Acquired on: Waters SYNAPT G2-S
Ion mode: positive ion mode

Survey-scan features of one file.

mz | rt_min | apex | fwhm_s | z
288.289 | 7.42 | 4.1e5 | 12 | -
244.264 | 7.42 | 4.7e4 | 25 | -
513.312 | 7.50 | 6.6e4 | 14 | 2
535.325 | 7.50 | 6.4e4 | 26 | 2
557.839 | 7.50 | 3.1e4 | 14 | 2
579.852 | 7.50 | 2.5e4 | 14 | -
524.334 | 7.50 | 7.7e3 | 26 | -
546.348 | 7.50 | 6.3e3 | 26 | -
257.175 | 7.56 | 2.0e4 | 14 | -
501.297 | 7.56 | 1.7e4 | 12 | -
740.451 | 7.56 | 1.5e4 | 17 | -
516.305 | 7.56 | 1.3e4 | 17 | -
530.644 | 7.56 | 1.2e4 | 39 | 3
476.276 | 7.56 | 1.0e4 | 33 | -
477.274 | 7.56 | 7.2e3 | 30 | -
586.359 | 7.64 | 6.4e4 | 14 | -
608.372 | 7.64 | 5.4e4 | 14 | -
630.385 | 7.64 | 3.8e4 | 14 | 2
637.375 | 7.64 | 1.3e4 | 30 | -
520.641 | 7.71 | 2.0e4 | 48 | 3
549.323 | 7.71 | 1.3e4 | 26 | 2
396.240 | 7.71 | 1.1e4 | 21 | -
593.348 | 7.71 | 1.0e4 | 21 | -
527.310 | 7.71 | 1.0e4 | 17 | -
505.297 | 7.71 | 8.4e3 | 14 | -
616.175 | 7.79 | 1.9e5 | 30 | 1
601.361 | 7.79 | 1.8e4 | 25 | 2
139.988 | 7.79 | 9.6e3 | 107 | -
614.179 | 7.79 | 8.6e3 | 26 | 1
469.286 | 7.85 | 4.8e4 | 17 | -
557.337 | 7.85 | 2.8e4 | 17 | -
447.775 | 7.85 | 2.2e4 | 30 | -
578.346 | 7.85 | 9.9e3 | 35 | -
541.326 | 7.85 | 7.5e3 | 26 | -
559.998 | 7.85 | 7.1e3 | 39 | -
630.385 | 7.91 | 5.0e4 | 16 | 2
425.260 | 7.91 | 3.8e4 | 25 | -
652.397 | 7.91 | 3.5e4 | 16 | 1
403.247 | 7.91 | 3.4e4 | 25 | -
827.528 | 7.91 | 3.1e4 | 25 | -
594.351 | 7.91 | 1.9e4 | 42 | -
605.894 | 7.91 | 1.6e4 | 21 | -
583.881 | 7.91 | 1.4e4 | 25 | 2
633.048 | 7.91 | 1.4e4 | 34 | -
627.906 | 7.91 | 1.2e4 | 16 | 2
616.364 | 7.91 | 1.0e4 | 30 | -
675.415 | 7.91 | 9.0e3 | 30 | -
534.316 | 7.91 | 7.8e3 | 30 | -
619.393 | 7.91 | 7.6e3 | 30 | -
649.919 | 7.91 | 7.3e3 | 30 | 2
520.320 | 8.00 | 1.3e5 | 14 | 2
542.333 | 8.00 | 1.1e5 | 18 | 2
564.345 | 8.00 | 8.2e4 | 18 | 2
586.359 | 8.00 | 7.1e4 | 18 | 2
608.371 | 8.00 | 6.7e4 | 18 | 2
703.432 | 8.00 | 5.1e4 | 21 | 2
476.618 | 8.00 | 3.0e4 | 26 | -
725.946 | 8.00 | 2.6e4 | 21 | -
505.967 | 8.00 | 2.3e4 | 43 | 3
747.458 | 8.00 | 2.3e4 | 30 | -
539.855 | 8.00 | 1.9e4 | 21 | -
700.954 | 8.00 | 1.6e4 | 26 | -
561.868 | 8.00 | 1.4e4 | 25 | 2
509.327 | 8.00 | 1.1e4 | 26 | -
531.342 | 8.00 | 1.0e4 | 25 | -
692.442 | 8.00 | 9.5e3 | 35 | 2
791.485 | 8.00 | 9.3e3 | 30 | -
629.377 | 8.00 | 8.5e3 | 16 | -
642.716 | 8.00 | 8.3e3 | 35 | -
733.435 | 8.00 | 7.1e3 | 25 | -
637.392 | 8.06 | 1.6e5 | 18 | 2
615.380 | 8.06 | 1.6e5 | 13 | 2
498.307 | 8.06 | 1.3e5 | 14 | 2
476.294 | 8.06 | 1.3e5 | 25 | 2
454.281 | 8.06 | 1.3e5 | 13 | 2
659.406 | 8.06 | 1.0e5 | 18 | 2
681.418 | 8.06 | 6.6e4 | 18 | 2
612.901 | 8.06 | 3.6e4 | 30 | 2
623.369 | 8.06 | 3.5e4 | 18 | 1
554.664 | 8.06 | 3.1e4 | 38 | -
539.990 | 8.06 | 2.8e4 | 25 | 3
447.265 | 8.06 | 2.8e4 | 43 | 3
569.342 | 8.06 | 2.7e4 | 18 | 1
656.928 | 8.06 | 2.6e4 | 21 | 2
635.415 | 8.06 | 2.4e4 | 25 | -
667.396 | 8.06 | 2.4e4 | 14 | 1
461.943 | 8.06 | 2.4e4 | 18 | 3
645.383 | 8.06 | 2.3e4 | 26 | 2
626.397 | 8.06 | 2.1e4 | 43 | -
678.941 | 8.06 | 1.7e4 | 21 | 2
648.416 | 8.06 | 1.7e4 | 26 | 2
670.426 | 8.06 | 1.3e4 | 26 | -
598.690 | 8.06 | 1.3e4 | 26 | 3
613.366 | 8.06 | 1.3e4 | 39 | 3
709.433 | 8.06 | 7.3e3 | 23 | -
549.341 | 8.14 | 2.8e5 | 18 | 2
571.354 | 8.14 | 2.5e5 | 14 | 2
593.366 | 8.14 | 1.9e5 | 23 | 2
732.453 | 8.14 | 8.1e4 | 23 | 2
432.268 | 8.14 | 6.6e4 | 21 | -
754.466 | 8.14 | 5.3e4 | 18 | 2
546.863 | 8.14 | 4.5e4 | 23 | -
510.640 | 8.14 | 4.4e4 | 30 | 3
590.888 | 8.14 | 3.8e4 | 26 | 2
525.314 | 8.14 | 3.6e4 | 30 | 3
707.961 | 8.14 | 3.5e4 | 30 | 2
603.364 | 8.14 | 2.9e4 | 34 | 3
729.974 | 8.14 | 2.5e4 | 30 | -
776.976 | 8.14 | 2.5e4 | 35 | -
618.038 | 8.14 | 2.2e4 | 39 | 3
740.444 | 8.14 | 2.1e4 | 25 | -
582.374 | 8.14 | 2.0e4 | 13 | 2
751.988 | 8.14 | 1.6e4 | 26 | -
632.713 | 8.14 | 1.6e4 | 38 | -
555.333 | 8.14 | 1.3e4 | 38 | -
643.394 | 8.14 | 9.8e3 | 38 | -
556.834 | 8.14 | 8.0e3 | 21 | -
482.292 | 8.14 | 7.2e3 | 21 | -
505.315 | 8.21 | 2.7e5 | 13 | 2
527.328 | 8.21 | 2.5e5 | 21 | 2
666.414 | 8.21 | 2.4e5 | 13 | 2
688.427 | 8.21 | 1.5e5 | 18 | 2
710.440 | 8.21 | 1.1e5 | 18 | 2
663.936 | 8.21 | 6.3e4 | 13 | 2
559.338 | 8.21 | 5.6e4 | 18 | 3
481.289 | 8.21 | 5.2e4 | 35 | 3
544.662 | 8.21 | 5.1e4 | 34 | 3
466.614 | 8.21 | 4.6e4 | 18 | 3
574.013 | 8.21 | 4.5e4 | 18 | 3
685.949 | 8.21 | 4.1e4 | 13 | 2
451.939 | 8.21 | 4.1e4 | 23 | -
535.317 | 8.21 | 4.1e4 | 43 | 1
805.498 | 8.21 | 4.1e4 | 44 | 2
674.404 | 8.21 | 3.6e4 | 14 | -
655.420 | 8.21 | 3.6e4 | 25 | -
633.410 | 8.21 | 3.6e4 | 25 | -
696.419 | 8.21 | 3.5e4 | 30 | 2
588.689 | 8.21 | 3.1e4 | 30 | 3
677.436 | 8.21 | 3.0e4 | 21 | 2
828.011 | 8.21 | 2.3e4 | 44 | -
699.447 | 8.21 | 2.0e4 | 26 | 2
721.461 | 8.21 | 1.6e4 | 26 | -
596.375 | 8.21 | 1.2e4 | 23 | -
581.352 | 8.21 | 1.2e4 | 34 | -
625.377 | 8.21 | 1.2e4 | 43 | -
223.142 | 8.21 | 6.5e3 | 26 | -
600.375 | 8.29 | 3.9e5 | 13 | 2
622.388 | 8.29 | 3.1e5 | 21 | 2
644.401 | 8.29 | 2.3e5 | 16 | 2
483.302 | 8.29 | 1.8e5 | 25 | -
461.289 | 8.29 | 1.7e5 | 13 | -
739.461 | 8.29 | 1.7e5 | 18 | 2
761.474 | 8.29 | 1.0e5 | 13 | 2
597.897 | 8.29 | 9.1e4 | 21 | -
500.637 | 8.29 | 7.6e4 | 25 | 3
619.910 | 8.29 | 7.6e4 | 25 | -
515.312 | 8.29 | 7.5e4 | 21 | 3
783.487 | 8.29 | 6.6e4 | 22 | 2
529.987 | 8.29 | 5.8e4 | 21 | 3
641.923 | 8.29 | 5.7e4 | 25 | -
630.377 | 8.29 | 4.9e4 | 13 | -
589.383 | 8.29 | 4.8e4 | 21 | -
736.982 | 8.29 | 4.7e4 | 21 | 2
608.035 | 8.29 | 4.2e4 | 25 | -
611.394 | 8.29 | 3.9e4 | 30 | 2
622.710 | 8.29 | 3.2e4 | 30 | 3
606.381 | 8.29 | 2.7e4 | 21 | -
666.448 | 8.29 | 1.8e4 | 26 | -
652.061 | 8.29 | 1.5e4 | 30 | -
769.967 | 8.29 | 1.4e4 | 26 | -
650.406 | 8.29 | 1.3e4 | 34 | -
666.736 | 8.29 | 1.2e4 | 35 | -
815.496 | 8.29 | 1.2e4 | 34 | -
794.513 | 8.29 | 9.5e3 | 39 | -
245.155 | 8.29 | 6.9e3 | 30 | -
765.488 | 8.29 | 6.8e3 | 34 | -
556.349 | 8.35 | 3.9e5 | 13 | 2
578.362 | 8.35 | 3.5e5 | 27 | 2
695.435 | 8.35 | 2.8e5 | 13 | 2
717.448 | 8.35 | 1.9e5 | 18 | 2
608.368 | 8.35 | 9.2e4 | 27 | 1
692.957 | 8.35 | 7.7e4 | 13 | 2
564.010 | 8.35 | 7.2e4 | 13 | 3
471.286 | 8.35 | 7.0e4 | 27 | -
553.871 | 8.35 | 6.9e4 | 27 | -
485.962 | 8.35 | 6.8e4 | 21 | 3
578.685 | 8.35 | 5.8e4 | 27 | 3
714.970 | 8.35 | 5.5e4 | 27 | 2
684.442 | 8.35 | 5.1e4 | 27 | -
834.521 | 8.35 | 4.6e4 | 22 | 2
725.440 | 8.35 | 4.3e4 | 16 | 1
593.695 | 8.35 | 4.0e4 | 35 | 3
562.355 | 8.35 | 2.3e4 | 27 | -
728.973 | 8.35 | 2.3e4 | 21 | -
656.733 | 8.35 | 2.0e4 | 34 | 3
671.407 | 8.35 | 1.6e4 | 39 | 3
771.469 | 8.35 | 1.6e4 | 39 | -
707.459 | 8.35 | 1.6e4 | 25 | -
686.084 | 8.35 | 1.3e4 | 21 | 3
751.486 | 8.35 | 1.2e4 | 25 | -
